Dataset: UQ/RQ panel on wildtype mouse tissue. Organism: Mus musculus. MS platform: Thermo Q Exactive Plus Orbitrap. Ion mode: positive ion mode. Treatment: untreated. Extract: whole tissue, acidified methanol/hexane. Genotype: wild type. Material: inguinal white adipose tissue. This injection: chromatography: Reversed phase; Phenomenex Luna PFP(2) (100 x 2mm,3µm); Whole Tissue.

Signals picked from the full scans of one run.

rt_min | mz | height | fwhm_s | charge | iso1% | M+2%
7.24 | 900.8 | 1.9e4 | 5 | - | - | -
7.24 | 730.6 | 1.5e4 | 9 | - | - | -
7.24 | 738.5 | 9.4e3 | 37 | - | - | -
7.24 | 698.7 | 8.7e3 | 25 | - | - | -
7.25 | 629.5 | 2.3e4 | 2 | - | - | -
7.25 | 656.5 | 1.6e4 | 9 | - | - | -
7.26 | 829.6 | 2.2e4 | 6 | - | - | -
7.26 | 873.7 | 1.4e4 | 6 | - | - | -
7.27 | 943.7 | 4.4e4 | 15 | - | - | -
7.27 | 837.6 | 3.2e4 | 67 | - | - | -
7.27 | 668.6 | 3.0e4 | 12 | - | - | -
7.27 | 613.6 | 3.0e4 | 8 | - | - | -
7.27 | 773.6 | 2.5e4 | 9 | - | - | -
7.27 | 878.7 | 2.5e4 | 4 | - | - | -
7.27 | 843.7 | 2.5e4 | 7 | - | - | -
7.27 | 757.6 | 2.4e4 | 21 | - | - | -
7.27 | 795.6 | 2.3e4 | 22 | - | - | -
7.27 | 946.7 | 1.9e4 | 31 | - | - | -
7.27 | 674.5 | 1.9e4 | 44 | - | - | -
7.27 | 781.6 | 1.6e4 | 12 | 1 | 41 | -
7.27 | 815.6 | 1.6e4 | 10 | - | - | -
7.27 | 846.8 | 1.1e4 | 23 | - | - | -
7.27 | 646.8 | 1.1e4 | 15 | - | - | -
7.27 | 714.7 | 1.0e4 | 9 | - | - | -
7.28 | 744.6 | 1.3e4 | 12 | - | - | -
7.28 | 852.7 | 1.2e4 | 12 | - | - | -
7.28 | 602.5 | 1.0e4 | 9 | - | - | -
7.28 | 639.6 | 9.9e3 | 4 | - | - | -
7.29 | 628.5 | 2.3e4 | 7 | - | - | -
7.32 | 757.6 | 1.6e4 | 2 | - | - | -
7.32 | 739.5 | 8.9e3 | 18 | - | - | -
7.33 | 965.7 | 3.2e4 | 28 | - | - | -
7.33 | 954.7 | 2.1e4 | 28 | - | - | -
7.33 | 992.7 | 1.8e4 | 10 | - | - | -
7.33 | 730.6 | 1.4e4 | 5 | - | - | -
7.34 | 928.8 | 3.0e4 | 6 | 1 | 65 | -
7.34 | 706.5 | 1.1e4 | 30 | - | - | -
7.35 | 857.7 | 3.8e4 | 4 | - | - | -
7.35 | 934.8 | 3.2e4 | 4 | - | - | -
7.35 | 975.8 | 2.6e4 | 17 | 1 | 62 | -
7.35 | 779.6 | 1.1e4 | 14 | - | - | -
7.36 | 967.7 | 3.0e4 | 62 | - | - | -
7.36 | 843.7 | 2.7e4 | 6 | - | - | -
7.36 | 771.6 | 2.1e4 | 10 | 1 | 50 | -
7.36 | 942.3 | 2.0e4 | 11 | - | - | -
7.36 | 833.6 | 1.9e4 | 14 | - | - | -
7.36 | 741.5 | 1.5e4 | 8 | - | - | -
7.36 | 955.3 | 1.5e4 | 8 | 1 | 77 | -
7.36 | 991.7 | 1.5e4 | 14 | - | - | -
7.36 | 993.7 | 9.9e3 | 10 | - | - | -
7.37 | 677.5 | 3.6e4 | 27 | - | - | -
7.37 | 628.5 | 2.4e4 | 8 | - | - | -
7.37 | 773.6 | 2.4e4 | 4 | - | - | -
7.37 | 704.5 | 1.4e4 | 70 | - | - | -
7.38 | 657.5 | 2.4e4 | 4 | - | - | -
7.38 | 643.4 | 1.7e4 | 23 | - | - | -
7.38 | 638.6 | 1.5e4 | 6 | - | - | -
7.38 | 730.6 | 1.5e4 | 9 | - | - | -
7.38 | 727.6 | 1.2e4 | 6 | 1 | 69 | -
7.39 | 878.8 | 3.6e4 | 3 | - | - | -
7.39 | 629.5 | 3.0e4 | 6 | - | - | -
7.39 | 631.5 | 2.9e4 | 46 | - | - | -
7.39 | 829.6 | 1.8e4 | 9 | - | - | -
7.42 | 652.4 | 4.0e4 | 19 | - | - | -
7.42 | 651.5 | 3.5e4 | 27 | - | - | -
7.42 | 857.6 | 3.0e4 | 4 | - | - | -
7.42 | 613.6 | 2.3e4 | 2 | - | - | -
7.42 | 817.6 | 1.6e4 | 20 | 1 | 63 | -
7.42 | 943.3 | 1.5e4 | 12 | - | - | -
7.43 | 850.8 | 2.1e4 | 4 | - | - | -
7.43 | 685.5 | 2.1e4 | 3 | 1 | 61 | -
7.43 | 771.6 | 1.6e4 | 2 | - | - | -
7.44 | 672.5 | 1.8e4 | 22 | - | - | -
7.44 | 661.5 | 1.4e4 | 27 | - | - | -
7.44 | 703.4 | 1.1e4 | 40 | - | - | -
7.46 | 878.8 | 4.3e4 | 5 | - | - | -
7.46 | 653.5 | 3.2e4 | 25 | - | - | -
7.46 | 657.5 | 2.5e4 | 4 | - | - | -
7.46 | 773.6 | 2.4e4 | 6 | - | - | -
7.46 | 605.5 | 1.9e4 | 5 | - | - | -
7.46 | 659.5 | 1.5e4 | 2 | - | - | -
7.46 | 815.6 | 1.4e4 | 6 | - | - | -
7.47 | 966.7 | 2.7e4 | 25 | - | - | -
7.47 | 771.6 | 2.1e4 | 7 | - | - | -
7.48 | 610.6 | 2.6e4 | 4 | 1 | 36 | -
7.48 | 929.3 | 1.9e4 | 13 | 1 | 90 | -
7.48 | 656.5 | 1.5e4 | 15 | - | - | -
7.49 | 843.7 | 2.2e4 | 7 | - | - | -
7.49 | 829.6 | 1.8e4 | 4 | - | - | -
7.49 | 743.5 | 1.6e4 | 15 | - | - | -
7.49 | 993.7 | 8.8e3 | 2 | - | - | -
7.50 | 878.8 | 3.3e4 | 4 | - | - | -
7.50 | 857.7 | 2.6e4 | 7 | - | - | -
7.50 | 601.5 | 2.4e4 | 3 | - | - | -
7.50 | 667.5 | 2.0e4 | 31 | - | - | -
7.50 | 730.6 | 1.6e4 | 2 | - | - | -
7.50 | 638.6 | 1.5e4 | 5 | - | - | -
7.50 | 654.5 | 1.3e4 | 20 | - | - | -
7.50 | 772.6 | 1.0e4 | 11 | - | - | -
7.50 | 768.6 | 9.7e3 | 99 | - | - | -
7.50 | 694.5 | 9.4e3 | 14 | - | - | -
7.50 | 808.6 | 8.7e3 | 3 | - | - | -
7.53 | 916.3 | 1.5e4 | 12 | - | - | -
7.54 | 829.6 | 1.4e4 | 2 | - | - | -
7.55 | 610.6 | 2.1e4 | 2 | 1 | 44 | -
7.55 | 917.3 | 1.4e4 | 9 | - | - | -
7.55 | 834.6 | 1.1e4 | 16 | - | - | -
7.56 | 781.6 | 1.6e4 | 34 | - | - | -
7.56 | 684.4 | 9.9e3 | 11 | - | - | -
7.57 | 629.5 | 3.2e4 | 23 | - | - | -
7.57 | 655.5 | 2.9e4 | 61 | - | - | -
7.57 | 757.6 | 2.8e4 | 25 | - | - | -
7.57 | 657.5 | 2.6e4 | 8 | - | - | -
7.57 | 675.5 | 2.1e4 | 64 | - | - | -
7.57 | 648.5 | 2.0e4 | 117 | - | - | -
7.57 | 807.6 | 1.5e4 | 29 | - | - | -
7.57 | 646.8 | 1.4e4 | 4 | - | - | -
7.57 | 699.5 | 1.4e4 | 10 | - | - | -
7.57 | 703.5 | 1.4e4 | 9 | - | - | -
7.57 | 772.6 | 1.2e4 | 4 | - | - | -
7.57 | 824.6 | 1.2e4 | 13 | - | - | -
7.57 | 958.7 | 1.1e4 | 34 | - | - | -
7.57 | 739.5 | 9.8e3 | 2 | - | - | -
7.58 | 601.5 | 2.0e4 | 4 | 1 | 52 | -
7.58 | 844.7 | 1.5e4 | 22 | - | - | -
7.58 | 744.6 | 1.5e4 | 15 | - | - | -
7.58 | 682.8 | 9.0e3 | 27 | - | - | -
7.59 | 718.5 | 8.8e3 | 16 | - | - | -
7.60 | 610.6 | 2.6e4 | 9 | - | - | -
7.60 | 829.6 | 1.9e4 | 5 | - | - | -
7.60 | 846.8 | 9.1e3 | 22 | - | - | -
7.60 | 641.6 | 8.8e3 | 38 | - | - | -
7.61 | 668.6 | 3.7e4 | 12 | - | - | -
7.61 | 700.5 | 1.1e4 | 6 | - | - | -
7.62 | 766.6 | 1.5e4 | 5 | - | - | -
7.64 | 843.7 | 2.9e4 | 8 | - | - | -
7.64 | 656.5 | 1.2e4 | 4 | - | - | -
7.65 | 882.8 | 4.4e4 | 4 | - | - | -
7.65 | 857.6 | 3.4e4 | 5 | - | - | -
7.65 | 610.6 | 2.9e4 | 4 | - | - | -
7.65 | 850.8 | 2.6e4 | 4 | - | - | -
7.65 | 815.6 | 2.4e4 | 13 | - | - | -
7.65 | 628.5 | 2.4e4 | 18 | - | - | -
7.65 | 890.8 | 1.4e4 | 17 | - | - | -
7.65 | 854.7 | 1.3e4 | 10 | - | - | -
7.65 | 695.5 | 1.1e4 | 22 | - | - | -
7.65 | 618.6 | 9.7e3 | 20 | - | - | -
7.65 | 633.6 | 9.1e3 | 55 | - | - | -
7.66 | 874.8 | 2.8e4 | 34 | - | - | -
7.66 | 770.6 | 1.9e4 | 16 | - | - | -
7.66 | 639.6 | 1.4e4 | 8 | - | - | -
7.69 | 843.7 | 2.4e4 | 6 | - | - | -
7.69 | 656.5 | 1.4e4 | 2 | - | - | -
7.69 | 981.7 | 9.0e3 | 6 | - | - | -
7.70 | 638.6 | 3.1e4 | 17 | - | - | -
7.70 | 616.6 | 2.7e4 | 34 | - | - | -
7.70 | 773.6 | 2.6e4 | 11 | - | - | -
7.70 | 829.6 | 1.8e4 | 11 | - | - | -
7.70 | 601.5 | 1.8e4 | 14 | - | - | -
7.70 | 817.6 | 1.3e4 | 5 | - | - | -
7.70 | 641.6 | 1.1e4 | 8 | - | - | -
7.70 | 610.2 | 9.9e3 | 31 | - | - | -
7.71 | 668.6 | 4.2e4 | 10 | 1 | 47 | -
7.72 | 666.6 | 2.6e4 | 36 | 1 | 48 | -
7.74 | 696.7 | 3.4e4 | 21 | 1 | 52 | -
7.74 | 743.5 | 1.7e4 | 7 | - | - | -
7.74 | 817.6 | 1.4e4 | 7 | - | - | -
7.74 | 646.7 | 1.1e4 | 6 | - | - | -
7.74 | 742.6 | 1.0e4 | 17 | - | - | -
7.74 | 976.8 | 9.0e3 | 8 | - | - | -
7.75 | 610.6 | 2.4e4 | 11 | 1 | 45 | -
7.75 | 687.4 | 1.6e4 | 27 | - | - | -
7.76 | 852.7 | 9.6e3 | 8 | - | - | -
7.76 | 724.5 | 9.0e3 | 14 | - | - | -
7.77 | 628.5 | 2.3e4 | 7 | - | - | -
7.77 | 878.7 | 1.8e4 | 3 | - | - | -
7.77 | 699.5 | 1.1e4 | 21 | - | - | -
7.80 | 879.8 | 2.8e4 | 37 | - | - | -
7.80 | 843.7 | 2.7e4 | 9 | - | - | -
7.80 | 601.5 | 2.1e4 | 3 | - | - | -
7.80 | 771.6 | 1.7e4 | 6 | - | - | -
7.81 | 610.6 | 3.0e4 | 3 | 1 | 42 | -
7.81 | 757.6 | 2.9e4 | 17 | - | - | -
7.81 | 686.4 | 2.7e4 | 9 | 1 | 40 | -
7.81 | 657.5 | 2.6e4 | 7 | - | - | -
7.81 | 795.6 | 2.2e4 | 25 | - | - | -
7.81 | 666.5 | 2.0e4 | 30 | - | - | -
7.81 | 873.8 | 1.7e4 | 8 | - | - | -
7.81 | 876.8 | 1.4e4 | 4 | - | - | -
7.81 | 790.6 | 1.3e4 | 6 | - | - | -
7.81 | 633.5 | 1.3e4 | 3 | - | - | -
7.81 | 782.6 | 1.2e4 | 14 | - | - | -
7.81 | 607.4 | 8.7e3 | 9 | - | - | -
7.82 | 857.7 | 4.0e4 | 10 | - | - | -
7.82 | 640.6 | 2.4e4 | 47 | 1 | 46 | -
7.82 | 859.7 | 2.3e4 | 28 | - | - | -
7.82 | 890.8 | 2.0e4 | 11 | - | - | -
7.82 | 771.6 | 1.8e4 | 6 | - | - | -
7.82 | 672.5 | 1.8e4 | 13 | - | - | -
7.82 | 878.7 | 1.7e4 | 8 | - | - | -
7.82 | 730.6 | 1.5e4 | 16 | - | - | -
7.82 | 656.5 | 1.3e4 | 9 | - | - | -
7.82 | 615.5 | 1.2e4 | 26 | - | - | -
7.82 | 852.7 | 1.1e4 | 11 | - | - | -
7.83 | 610.6 | 2.4e4 | 7 | 1 | 52 | -
7.83 | 697.7 | 1.6e4 | 13 | - | - | -
7.83 | 833.6 | 1.4e4 | 4 | 1 | 70 | -
7.84 | 700.5 | 1.1e4 | 16 | - | - | -
7.85 | 877.7 | 2.7e4 | 4 | - | - | -
7.85 | 833.6 | 1.5e4 | 10 | - | - | -
7.85 | 848.8 | 1.2e4 | 31 | - | - | -
7.85 | 960.7 | 1.1e4 | 35 | - | - | -
7.85 | 692.5 | 1.0e4 | 33 | - | - | -
7.85 | 979.7 | 9.5e3 | 18 | - | - | -
7.85 | 989.7 | 8.9e3 | 17 | - | - | -
7.86 | 696.7 | 3.3e4 | 10 | - | - | -
7.86 | 888.7 | 2.3e4 | 13 | - | - | -
7.86 | 818.6 | 1.0e4 | 20 | - | - | -
7.86 | 698.8 | 8.7e3 | 5 | - | - | -
7.87 | 659.5 | 1.8e4 | 14 | - | - | -
7.87 | 864.8 | 1.1e4 | 9 | - | - | -
7.88 | 900.8 | 1.9e4 | 12 | - | - | -
7.88 | 876.8 | 1.3e4 | 9 | - | - | -
7.88 | 782.7 | 8.9e3 | 7 | - | - | -
7.89 | 657.5 | 2.2e4 | 3 | - | - | -
7.89 | 808.6 | 1.0e4 | 7 | - | - | -
7.90 | 601.5 | 2.2e4 | 14 | - | - | -
7.90 | 628.5 | 2.2e4 | 6 | - | - | -
7.90 | 766.6 | 1.7e4 | 3 | - | - | -
7.90 | 771.6 | 1.6e4 | 6 | - | - | -
7.90 | 656.5 | 1.4e4 | 9 | - | - | -
7.90 | 646.8 | 1.4e4 | 8 | - | - | -
7.90 | 743.5 | 1.2e4 | 5 | - | - | -
7.90 | 714.7 | 9.5e3 | 6 | - | - | -
7.91 | 668.6 | 4.1e4 | 5 | - | - | -
7.91 | 638.6 | 2.7e4 | 8 | - | - | -
7.91 | 843.7 | 2.2e4 | 3 | 1 | 70 | -
7.91 | 873.7 | 1.3e4 | 5 | - | - | -
7.91 | 972.7 | 1.1e4 | 32 | - | - | -
7.92 | 900.8 | 1.4e4 | 3 | - | - | -
7.94 | 852.7 | 1.1e4 | 9 | - | - | -
7.95 | 773.6 | 2.6e4 | 12 | - | - | -
7.95 | 638.6 | 2.3e4 | 5 | - | - | -
7.95 | 657.5 | 2.3e4 | 3 | - | - | -
7.95 | 829.6 | 1.7e4 | 7 | - | - | -
7.95 | 698.7 | 9.6e3 | 5 | - | - | -
7.96 | 641.6 | 1.0e4 | 13 | - | - | -
7.96 | 610.2 | 1.0e4 | 10 | - | - | -
7.97 | 943.7 | 2.9e4 | 3 | - | - | -
7.98 | 617.5 | 1.3e4 | 3 | - | - | -
7.98 | 646.7 | 9.6e3 | 4 | - | - | -
8.00 | 743.5 | 1.1e4 | 3 | - | - | -
8.01 | 873.7 | 1.2e4 | 8 | - | - | -
8.01 | 699.5 | 1.2e4 | 2 | - | - | -
8.01 | 857.7 | 3.6e4 | 6 | - | - | -
8.01 | 639.6 | 1.3e4 | 6 | - | - | -
8.01 | 703.5 | 1.1e4 | 9 | - | - | -
8.02 | 675.5 | 1.9e4 | 4 | - | - | -
8.02 | 771.6 | 1.6e4 | 2 | - | - | -
8.02 | 943.7 | 2.6e4 | 2 | - | - | -
8.02 | 628.5 | 2.6e4 | 5 | - | - | -
8.02 | 629.5 | 2.5e4 | 4 | - | - | -
8.02 | 613.6 | 2.4e4 | 1 | - | - | -
8.02 | 843.7 | 2.1e4 | 5 | 1 | 65 | -
8.02 | 743.5 | 1.3e4 | 1 | - | - | -
8.02 | 696.7 | 2.8e4 | 2 | 1 | 49 | -
8.02 | 657.5 | 2.3e4 | 1 | - | - | -
8.02 | 659.5 | 1.8e4 | 5 | - | - | -
8.02 | 672.5 | 1.7e4 | 12 | - | - | -
8.02 | 717.5 | 1.1e4 | 2 | - | - | -
8.02 | 646.7 | 1.1e4 | 2 | - | - | -
8.03 | 656.5 | 1.2e4 | 2 | - | - | -
8.03 | 638.6 | 2.5e4 | 2 | - | - | -
8.03 | 610.6 | 2.2e4 | 1 | 1 | 62 | -
8.03 | 857.7 | 3.6e4 | 1 | 1 | 77 | -
8.03 | 829.6 | 1.8e4 | 2 | - | - | -
8.03 | 743.5 | 1.2e4 | 1 | - | - | -
8.03 | 643.5 | 8.8e3 | 1 | - | - | -
8.03 | 610.6 | 3.0e4 | 1 | 1 | 45 | -
8.03 | 773.6 | 2.7e4 | 2 | - | - | -
8.03 | 877.7 | 2.4e4 | 10 | - | - | -
8.03 | 888.8 | 2.4e4 | 8 | - | - | -
8.03 | 904.7 | 2.0e4 | 19 | - | - | -
8.03 | 817.6 | 2.0e4 | 2 | - | - | -
8.03 | 769.6 | 1.9e4 | 22 | - | - | -
8.03 | 815.6 | 1.8e4 | 3 | - | - | -
8.03 | 646.5 | 1.6e4 | 2 | - | - | -
8.03 | 796.6 | 1.3e4 | 3 | - | - | -
8.03 | 852.7 | 1.3e4 | 4 | - | - | -
8.03 | 633.6 | 1.1e4 | 7 | - | - | -
8.03 | 637.4 | 1.0e4 | 3 | - | - | -
8.03 | 602.5 | 9.7e3 | 1 | - | - | -
8.03 | 728.5 | 9.1e3 | 2 | - | - | -
8.04 | 601.5 | 2.2e4 | 1 | 1 | 38 | -
8.04 | 845.6 | 1.8e4 | 4 | 1 | 52 | -
8.04 | 600.6 | 1.3e4 | 1 | - | - | -
8.04 | 731.6 | 2.3e4 | 22 | - | - | -
8.04 | 646.8 | 1.0e4 | 2 | - | - | -
8.04 | 958.7 | 8.9e3 | 2 | - | - | -
8.05 | 857.7 | 4.2e4 | 2 | - | - | -
8.05 | 657.5 | 2.4e4 | 2 | - | - | -
8.05 | 877.7 | 2.4e4 | 2 | - | - | -
8.05 | 771.6 | 1.9e4 | 1 | - | - | -
8.05 | 900.8 | 1.6e4 | 8 | - | - | -
8.05 | 661.5 | 1.2e4 | 17 | - | - | -
8.05 | 874.8 | 2.1e4 | 9 | - | - | -
8.05 | 766.7 | 1.7e4 | 1 | - | - | -
8.05 | 873.8 | 1.4e4 | 5 | - | - | -
8.05 | 818.6 | 1.1e4 | 1 | - | - | -
8.05 | 834.7 | 8.7e3 | 3 | - | - | -
8.05 | 696.7 | 3.1e4 | 8 | - | - | -
8.05 | 816.6 | 1.5e4 | 2 | - | - | -
8.05 | 687.6 | 9.4e3 | 5 | - | - | -
8.05 | 601.5 | 2.2e4 | 1 | - | - | -
8.05 | 851.7 | 1.4e4 | 6 | - | - | -
8.05 | 817.6 | 1.3e4 | 1 | - | - | -
8.06 | 668.6 | 3.6e4 | 2 | - | - | -
8.06 | 638.6 | 2.7e4 | 2 | 1 | 43 | -
8.06 | 911.3 | 1.5e4 | 11 | - | - | -
8.06 | 878.7 | 1.5e4 | 8 | - | - | -
8.06 | 615.5 | 1.2e4 | 2 | - | - | -
8.06 | 804.6 | 1.0e4 | 5 | - | - | -
8.06 | 943.7 | 3.3e4 | 2 | - | - | -
8.06 | 930.2 | 1.4e4 | 10 | - | - | -
8.06 | 739.5 | 9.2e3 | 4 | - | - | -
8.06 | 771.6 | 1.5e4 | 1 | - | - | -
8.06 | 662.5 | 8.7e3 | 14 | - | - | -
8.06 | 601.5 | 1.7e4 | 1 | - | - | -
8.07 | 724.5 | 9.2e3 | 8 | - | - | -
8.08 | 888.7 | 1.9e4 | 2 | - | - | -
8.08 | 817.6 | 1.5e4 | 3 | - | - | -
8.08 | 773.6 | 2.6e4 | 3 | 1 | 77 | -
8.08 | 958.7 | 1.1e4 | 1 | - | - | -
8.08 | 857.7 | 4.1e4 | 2 | - | - | -
8.08 | 943.7 | 3.0e4 | 1 | - | - | -
8.08 | 613.6 | 2.5e4 | 3 | - | - | -
8.08 | 757.6 | 2.4e4 | 2 | - | - | -
8.08 | 843.7 | 2.3e4 | 2 | - | - | -
8.08 | 769.6 | 2.1e4 | 4 | - | - | -
8.08 | 795.6 | 2.0e4 | 19 | - | - | -
8.08 | 771.6 | 1.8e4 | 2 | - | - | -
8.08 | 833.6 | 1.5e4 | 4 | 1 | 63 | -
8.08 | 646.8 | 1.1e4 | 2 | - | - | -
8.08 | 931.2 | 1.0e4 | 7 | - | - | -
8.08 | 734.5 | 8.8e3 | 5 | - | - | -
8.08 | 989.7 | 8.8e3 | 1 | - | - | -
8.08 | 668.6 | 3.7e4 | 1 | - | - | -
8.08 | 601.5 | 2.1e4 | 2 | - | - | -
8.08 | 659.5 | 2.0e4 | 5 | - | - | -
8.08 | 706.5 | 1.8e4 | 11 | - | - | -
8.08 | 815.6 | 1.8e4 | 3 | - | - | -
8.08 | 761.6 | 1.5e4 | 3 | - | - | -
8.08 | 873.7 | 1.2e4 | 2 | - | - | -
8.09 | 697.6 | 1.6e4 | 2 | - | - | -
8.09 | 833.6 | 1.2e4 | 1 | 1 | 82 | -
8.09 | 703.5 | 9.8e3 | 5 | - | - | -
8.09 | 949.3 | 2.2e4 | 8 | - | - | -
8.09 | 657.5 | 2.1e4 | 3 | - | - | -
8.09 | 948.3 | 2.0e4 | 12 | - | - | -
8.09 | 951.3 | 1.1e4 | 11 | - | - | -
8.09 | 628.5 | 2.4e4 | 2 | - | - | -
8.09 | 641.6 | 1.0e4 | 1 | - | - | -
8.09 | 684.4 | 9.6e3 | 3 | - | - | -
8.10 | 927.2 | 2.5e4 | 10 | - | - | -
8.10 | 638.6 | 2.2e4 | 1 | - | - | -
8.10 | 631.6 | 1.4e4 | 4 | - | - | -
8.10 | 943.7 | 2.9e4 | 1 | - | - | -
8.10 | 700.5 | 1.1e4 | 1 | - | - | -
8.10 | 661.5 | 1.2e4 | 2 | - | - | -
8.11 | 628.5 | 2.4e4 | 2 | - | - | -
8.11 | 950.3 | 1.9e4 | 10 | - | - | -
8.11 | 930.9 | 1.8e4 | 7 | 1 | 57 | -
8.11 | 876.7 | 9.9e3 | 4 | - | - | -
8.11 | 754.5 | 9.5e3 | 4 | - | - | -
8.11 | 843.7 | 2.7e4 | 1 | - | - | -
8.11 | 638.6 | 2.3e4 | 2 | - | - | -
8.11 | 829.6 | 1.9e4 | 4 | - | - | -
8.11 | 815.6 | 1.8e4 | 4 | - | - | -
8.11 | 817.6 | 1.4e4 | 3 | - | - | -
8.11 | 632.7 | 1.4e4 | 1 | 1 | 53 | -
8.11 | 763.5 | 1.0e4 | 5 | - | - | -
8.11 | 668.6 | 3.8e4 | 2 | - | - | -
8.11 | 610.6 | 2.7e4 | 2 | - | - | -
8.11 | 613.6 | 2.6e4 | 2 | - | - | -
8.11 | 773.6 | 2.3e4 | 1 | - | - | -
8.11 | 646.8 | 1.4e4 | 7 | - | - | -
8.12 | 928.2 | 2.4e4 | 12 | - | - | -
8.12 | 601.5 | 1.8e4 | 2 | 1 | 46 | -
8.12 | 657.4 | 1.6e4 | 1 | - | - | -
8.12 | 667.6 | 9.8e3 | 9 | - | - | -
8.12 | 873.7 | 1.1e4 | 1 | - | - | -
8.12 | 659.5 | 1.8e4 | 4 | - | - | -
8.12 | 697.7 | 1.5e4 | 5 | - | - | -
8.12 | 611.6 | 1.2e4 | 4 | - | - | -
8.12 | 804.6 | 9.7e3 | 2 | - | - | -
8.12 | 854.7 | 9.1e3 | 7 | - | - | -
8.12 | 694.5 | 8.7e3 | 3 | - | - | -
8.12 | 705.5 | 1.7e4 | 17 | - | - | -
8.12 | 880.8 | 1.7e4 | 9 | - | - | -
8.12 | 852.7 | 8.7e3 | 2 | - | - | -
